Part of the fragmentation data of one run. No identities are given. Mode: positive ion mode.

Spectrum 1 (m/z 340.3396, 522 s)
         ProductMz  RelativeIntensity
-------------------------------------
           105.032                255
           111.113                 41
           163.075                999
           163.119                 37
           164.074                 50
           223.150                 39
           327.947                 41
           338.107                735
           338.202                 55
           338.342                 78

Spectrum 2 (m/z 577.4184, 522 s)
         ProductMz  RelativeIntensity
-------------------------------------
           117.086                373
           173.152                656
           243.175                320
           269.713                306
           337.102                663
           365.133                544
           568.930                999
           569.434                753
           571.402                589
           575.381                373

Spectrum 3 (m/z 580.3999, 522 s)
         ProductMz  RelativeIntensity
-------------------------------------
           214.154                374
           233.174                496
           337.098                328
           568.935                778
           569.435                808
           569.935                435
           571.408                595
           572.407                320
           577.442                999
           577.946                717

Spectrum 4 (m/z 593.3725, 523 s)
         ProductMz  RelativeIntensity
-------------------------------------
            95.086                571
           141.119                446
           149.090                553
           185.132                696
           199.057                410
           232.182                517
           288.095                500
           365.131                999
           559.463                428
           591.457                732

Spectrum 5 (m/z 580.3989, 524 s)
         ProductMz  RelativeIntensity
-------------------------------------
           117.088                192
           173.150                229
           231.192                212
           568.931                238
           569.433                312
           569.936                255
           571.408                292
           577.448                884
           577.947                999
           578.449                452

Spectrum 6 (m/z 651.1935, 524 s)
         ProductMz  RelativeIntensity
-------------------------------------
           157.099                 36
           269.244                 47
           337.102                999
           338.106                346
           339.107                107
           363.254                 42
           365.131                 52
           392.262                 38
           647.474                 55
           649.461                 60

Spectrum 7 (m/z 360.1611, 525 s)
         ProductMz  RelativeIntensity
-------------------------------------
           105.032                270
           106.035                 51
           148.172                 21
           163.074                999
           164.076                145
           165.075                 17
           221.114                 17
           338.896                 20
           352.230                 19
           357.281                 17

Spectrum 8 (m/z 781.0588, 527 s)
         ProductMz  RelativeIntensity
-------------------------------------
           117.087                200
           173.152                284
           231.191                290
           259.078                187
           337.103                470
           338.103                335
           339.101                193
           365.134                999
           399.255                180
           777.556                258

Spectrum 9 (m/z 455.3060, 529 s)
         ProductMz  RelativeIntensity
-------------------------------------
           106.032                 48
           123.049                 48
           125.059                 78
           141.114                120
           143.068                 79
           175.014                999
           176.015                118
           193.029                 52
           315.171                 68
           453.335                 50

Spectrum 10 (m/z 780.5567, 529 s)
         ProductMz  RelativeIntensity
-------------------------------------
           115.110                453
           173.149                203
           231.192                273
           337.103                511
           365.136                999
           366.128                215
           763.514                180
           777.536                168
           778.521                244
           778.602                197

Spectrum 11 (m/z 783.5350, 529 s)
         ProductMz  RelativeIntensity
-------------------------------------
           115.108                166
           117.090                237
           173.154                182
           233.171                154
           365.132                675
           366.138                197
           779.554                166
           780.589                683
           781.094                999
           781.586                367

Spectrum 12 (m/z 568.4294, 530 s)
         ProductMz  RelativeIntensity
-------------------------------------
            95.084                163
           105.068                137
           125.096                186
           153.086                156
           183.098                399
           195.100                380
           213.111                281
           277.178                281
           295.188                999
           296.192                300

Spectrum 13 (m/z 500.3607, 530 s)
         ProductMz  RelativeIntensity
-------------------------------------
           129.091                 80
           155.125                 72
           165.019                 69
           175.012                999
           176.019                 86
           177.089                 72
           210.135                 69
           315.172                301
           316.161                112
           455.332                 77

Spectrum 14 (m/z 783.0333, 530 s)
         ProductMz  RelativeIntensity
-------------------------------------
           117.089                226
           231.192                188
           337.099                236
           365.134                481
           366.139                193
           661.456                174
           779.545                179
           780.596                999
           781.098                970
           781.524                236

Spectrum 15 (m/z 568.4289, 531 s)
         ProductMz  RelativeIntensity
-------------------------------------
           151.110                 90
           183.097                125
           195.100                288
           213.112                107
           259.164                 94
           277.178                283
           278.186                 82
           279.191                 94
           295.188                999
           296.191                280

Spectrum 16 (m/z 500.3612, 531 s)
         ProductMz  RelativeIntensity
-------------------------------------
           141.112                 64
           175.013                999
           175.040                 61
           176.018                205
           177.088                 56
           315.168                176
           327.836                 56
           359.204                 56
           365.126                 75
           455.327                272

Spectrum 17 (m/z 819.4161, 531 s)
         ProductMz  RelativeIntensity
-------------------------------------
            95.084                 56
           135.116                 51
           203.159                 51
           269.120                 64
           317.866                 54
           365.134                999
           366.138                379
           367.144                 82
           505.378                 91
           817.407                134

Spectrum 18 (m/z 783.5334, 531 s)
         ProductMz  RelativeIntensity
-------------------------------------
           173.153                100
           337.104                 97
           365.133                325
           366.140                137
           772.097                111
           780.595                999
           781.093                648
           781.169                100
           781.467                108
           781.594                748

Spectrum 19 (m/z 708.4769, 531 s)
         ProductMz  RelativeIntensity
-------------------------------------
           327.077                 44
           365.134                999
           366.138                224
           367.138                 37
           383.136                 57
           439.199                 91
           440.202                 22
           495.264                 29
           663.450                118
           664.451                 78

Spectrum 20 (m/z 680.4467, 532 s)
         ProductMz  RelativeIntensity
-------------------------------------
           327.077                 75
           337.102                426
           338.104                114
           365.133                999
           366.137                213
           383.136                148
           384.141                 42
           439.201                126
           663.450                318
           664.459                126

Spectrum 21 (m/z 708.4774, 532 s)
         ProductMz  RelativeIntensity
-------------------------------------
           327.076                 49
           365.134                999
           366.136                245
           367.139                 59
           383.137                 93
           384.145                 55
           439.200                128
           495.264                 73
           663.449                104
           664.456                103

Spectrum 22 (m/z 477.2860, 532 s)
         ProductMz  RelativeIntensity
-------------------------------------
           131.086                520
           316.175                354
           324.315                375
           337.155                999
           441.358                291
           475.300                270

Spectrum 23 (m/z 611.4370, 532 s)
         ProductMz  RelativeIntensity
-------------------------------------
           173.150                100
           214.155                161
           259.210                104
           272.194                100
           277.214                102
           289.234                100
           295.225                125
           327.267                 98
           423.360                999
           424.367                313

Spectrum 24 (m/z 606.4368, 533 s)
         ProductMz  RelativeIntensity
-------------------------------------
           241.199                361
           261.104                305
           267.153                312
           365.131                524
           366.131                390
           423.364                298
           597.951                545
           598.454                999
           600.924                326
           604.423                347

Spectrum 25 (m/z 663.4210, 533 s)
         ProductMz  RelativeIntensity
-------------------------------------
           251.043                190
           327.076                792
           328.081                320
           383.136                999
           384.143                309
           439.198                738
           440.207                244
           495.264                185
           607.382                809
           608.389                212

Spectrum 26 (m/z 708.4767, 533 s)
         ProductMz  RelativeIntensity
-------------------------------------
           327.078                 74
           365.135                999
           366.139                234
           383.140                152
           439.202                127
           440.203                 69
           495.261                 92
           496.269                 65
           663.451                261
           664.455                103

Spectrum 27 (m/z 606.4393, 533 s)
         ProductMz  RelativeIntensity
-------------------------------------
           115.108                678
           173.152                446
           243.179                375
           337.107                384
           365.138                473
           597.949                946
           598.452                999
           598.957                544
           600.920                464
           603.463                348

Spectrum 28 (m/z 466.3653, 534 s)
         ProductMz  RelativeIntensity
-------------------------------------
           133.100                372
           175.109                209
           177.107                194
           193.120                999
           194.121                181
           195.133                154
           239.147                234
           421.349                269
           422.359                156
           451.360                146

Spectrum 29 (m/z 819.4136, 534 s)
         ProductMz  RelativeIntensity
-------------------------------------
           120.085                 61
           155.127                110
           175.090                 63
           272.188                 59
           365.134                999
           366.136                308
           380.290                 61
           535.061                 68
           799.558                 71
           817.403                207

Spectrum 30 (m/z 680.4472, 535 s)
         ProductMz  RelativeIntensity
-------------------------------------
           327.076                300
           337.104                298
           365.133                493
           366.138                123
           383.138                352
           439.202                413
           440.208                118
           495.261                150
           663.451                999
           664.454                480

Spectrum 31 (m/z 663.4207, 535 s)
         ProductMz  RelativeIntensity
-------------------------------------
           251.046                274
           327.077                999
           328.079                224
           383.139                890
           384.144                310
           439.203                639
           440.205                346
           495.263                191
           607.389                870
           608.389                475

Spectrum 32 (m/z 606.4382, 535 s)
         ProductMz  RelativeIntensity
-------------------------------------
           115.110                208
           117.086                366
           173.150                455
           289.238                316
           298.735                218
           365.132                316
           597.953                999
           598.459                420
           600.433                386
           600.924                208

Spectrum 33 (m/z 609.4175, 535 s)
         ProductMz  RelativeIntensity
-------------------------------------
           115.111                180
           116.116                180
           173.153                274
           597.951                189
           598.462                265
           600.433                327
           600.932                156
           606.463                999
           606.967                869
           607.466                622

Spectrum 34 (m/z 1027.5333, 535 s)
         ProductMz  RelativeIntensity
-------------------------------------
           365.134                999
           366.138                260
           366.202                 20
           367.139                 38
           439.200                 22
           495.263                 41
           663.456                 30
           664.457                 21
           685.436                113
           686.438                 47

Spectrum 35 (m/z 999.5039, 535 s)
         ProductMz  RelativeIntensity
-------------------------------------
           323.291                 18
           337.102                999
           338.106                165
           339.106                 47
           440.208                 27
           685.343                 27
           685.433                193
           686.441                 41
           687.453                 27
           910.438                 18

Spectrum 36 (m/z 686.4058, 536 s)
         ProductMz  RelativeIntensity
-------------------------------------
           157.122                462
           216.137                777
           384.138                740
           385.146                777
           441.207                999
           497.300                500
           610.403                444
           665.451                444
           666.453                851
           683.441                481

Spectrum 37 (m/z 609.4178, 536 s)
         ProductMz  RelativeIntensity
-------------------------------------
           173.150                327
           597.952                304
           598.454                339
           598.962                327
           599.458                183
           600.425                183
           600.927                176
           606.468                999
           606.968                790
           607.472                891

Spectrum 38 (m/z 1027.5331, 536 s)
         ProductMz  RelativeIntensity
-------------------------------------
           365.134                999
           366.136                224
           367.138                 59
           440.201                 20
           495.254                 27
           663.444                 22
           665.462                 26
           685.432                137
           686.434                 49
           687.444                 36

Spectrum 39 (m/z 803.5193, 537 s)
         ProductMz  RelativeIntensity
-------------------------------------
           112.085                449
           141.111                999
           142.113                197
           383.139                148
           439.206                249
           495.268                233
           496.257                273
           733.513                277
           734.508                148
           801.542                128

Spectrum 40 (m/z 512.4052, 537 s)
         ProductMz  RelativeIntensity
-------------------------------------
           105.069                104
           129.053                 83
           133.099                111
           175.112                 60
           177.090                102
           193.121                301
           195.135                 62
           211.130                999
           212.134                171
           228.150                 98

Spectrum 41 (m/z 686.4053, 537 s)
         ProductMz  RelativeIntensity
-------------------------------------
           164.160                382
           206.137                367
           305.233                411
           329.090                397
           361.231                441
           384.139                411
           439.189                602
           497.272                544
           665.456                823
           666.470                999

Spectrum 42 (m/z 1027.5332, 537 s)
         ProductMz  RelativeIntensity
-------------------------------------
           243.097                 19
           365.134                999
           366.137                241
           367.145                 49
           495.260                 20
           496.272                 18
           552.336                 18
           663.443                 34
           685.435                118
           686.436                 58

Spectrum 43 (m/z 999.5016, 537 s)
         ProductMz  RelativeIntensity
-------------------------------------
           173.150                 23
           216.167                 18
           335.181                 17
           337.102                999
           338.105                238
           339.108                 57
           664.442                 31
           685.435                181
           686.439                 88
           997.710                 19

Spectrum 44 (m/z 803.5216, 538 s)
         ProductMz  RelativeIntensity
-------------------------------------
           102.051                 77
           112.085                311
           141.112                999
           142.114                123
           495.261                287
           496.266                139
           497.273                117
           551.332                108
           607.385                111
           734.517                151

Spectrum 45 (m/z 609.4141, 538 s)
         ProductMz  RelativeIntensity
-------------------------------------
           173.151                496
           214.149                298
           301.214                271
           597.945                503
           598.461                523
           598.955                364
           606.394                291
           606.465                999
           606.969                960
           607.471                893

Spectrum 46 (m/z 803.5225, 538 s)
         ProductMz  RelativeIntensity
-------------------------------------
           112.085                328
           141.112                999
           142.115                 81
           440.201                 81
           495.261                270
           496.269                 76
           551.318                106
           733.503                224
           734.498                169
           801.584                 90

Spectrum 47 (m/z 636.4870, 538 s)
         ProductMz  RelativeIntensity
-------------------------------------
           105.068                165
           181.124                106
           189.109                161
           197.129                106
           320.281                123
           395.365                999
           396.366                237
           413.377                517
           431.387                148
           583.469                161

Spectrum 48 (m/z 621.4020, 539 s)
         ProductMz  RelativeIntensity
-------------------------------------
           204.147                483
           210.115                466
           243.174                533
           321.238                483
           338.093                483
           340.248                449
           365.138                649
           617.464                466
           618.321                549
           618.434                999

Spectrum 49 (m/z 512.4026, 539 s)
         ProductMz  RelativeIntensity
-------------------------------------
           105.035                 89
           105.072                122
           106.071                 82
           157.097                112
           177.091                195
           193.118                231
           199.124                 89
           211.133                999
           212.135                270
           479.404                 99

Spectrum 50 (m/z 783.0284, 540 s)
         ProductMz  RelativeIntensity
-------------------------------------
           115.110                169
           117.091                185
           174.160                139
           231.193                139
           233.173                152
           365.136                325
           473.366                223
           780.595                999
           781.094                691
           781.481                202

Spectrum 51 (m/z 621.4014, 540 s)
         ProductMz  RelativeIntensity
-------------------------------------
           105.066                489
           136.997                510
           184.106                469
           309.206                489
           312.184                489
           371.245                510
           618.300                999
           618.431                673
           619.295                632
           619.479                611

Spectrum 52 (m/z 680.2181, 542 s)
         ProductMz  RelativeIntensity
-------------------------------------
           337.103                492
           365.134                999
           366.137                240
           495.264                271
           496.265                124
           551.327                379
           552.330                110
           607.387                207
           663.452                637
           664.454                261

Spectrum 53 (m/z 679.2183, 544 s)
         ProductMz  RelativeIntensity
-------------------------------------
           327.074                 65
           337.103                612
           338.104                137
           365.134                999
           366.138                350
           383.139                 60
           439.198                 85
           440.204                 54
           663.453                229
           664.457                 73

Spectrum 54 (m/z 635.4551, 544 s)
         ProductMz  RelativeIntensity
-------------------------------------
           177.170                457
           249.137                371
           337.100                999
           365.132                414
           366.136                471
           409.347                457
           626.976                685
           627.479                671
           627.973                628
           633.478                614

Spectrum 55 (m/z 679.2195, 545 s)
         ProductMz  RelativeIntensity
-------------------------------------
           327.075                 53
           337.102                765
           338.105                 92
           365.134                999
           366.135                272
           383.140                103
           439.204                116
           495.261                 46
           663.452                214
           664.464                 79

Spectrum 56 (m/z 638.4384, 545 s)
         ProductMz  RelativeIntensity
-------------------------------------
           115.112                122
           175.131                 87
           298.731                 91
           337.104                103
           626.971                139
           627.475                105
           629.451                141
           635.490                999
           635.985                583
           636.490                556

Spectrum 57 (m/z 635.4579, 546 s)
         ProductMz  RelativeIntensity
-------------------------------------
           115.112                413
           173.151                375
           231.195                194
           330.232                202
           337.099                258
           626.976                999
           627.475                487
           629.445                362
           633.428                280
           633.466                241

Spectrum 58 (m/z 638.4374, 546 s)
         ProductMz  RelativeIntensity
-------------------------------------
           115.111                147
           117.092                133
           173.150                278
           231.197                106
           626.978                156
           627.474                194
           627.979                 98
           635.487                999
           635.988                940
           636.492                411

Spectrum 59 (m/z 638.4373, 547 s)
         ProductMz  RelativeIntensity
-------------------------------------
           115.109                 67
           117.089                 58
           173.152                155
           626.973                181
           627.476                 85
           627.980                107
           629.451                 86
           635.488                999
           635.987                600
           636.490                332

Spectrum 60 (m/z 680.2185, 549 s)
         ProductMz  RelativeIntensity
-------------------------------------
           327.078                 29
           337.103                585
           338.105                172
           339.108                 33
           365.134                999
           366.136                303
           367.139                 58
           383.139                 61
           663.446                 65
           677.479                 33

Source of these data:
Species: Homo sapiens
Acquired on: maXis
Preparation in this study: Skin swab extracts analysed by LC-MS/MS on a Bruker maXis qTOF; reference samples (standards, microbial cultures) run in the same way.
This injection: material: skin swab
Project: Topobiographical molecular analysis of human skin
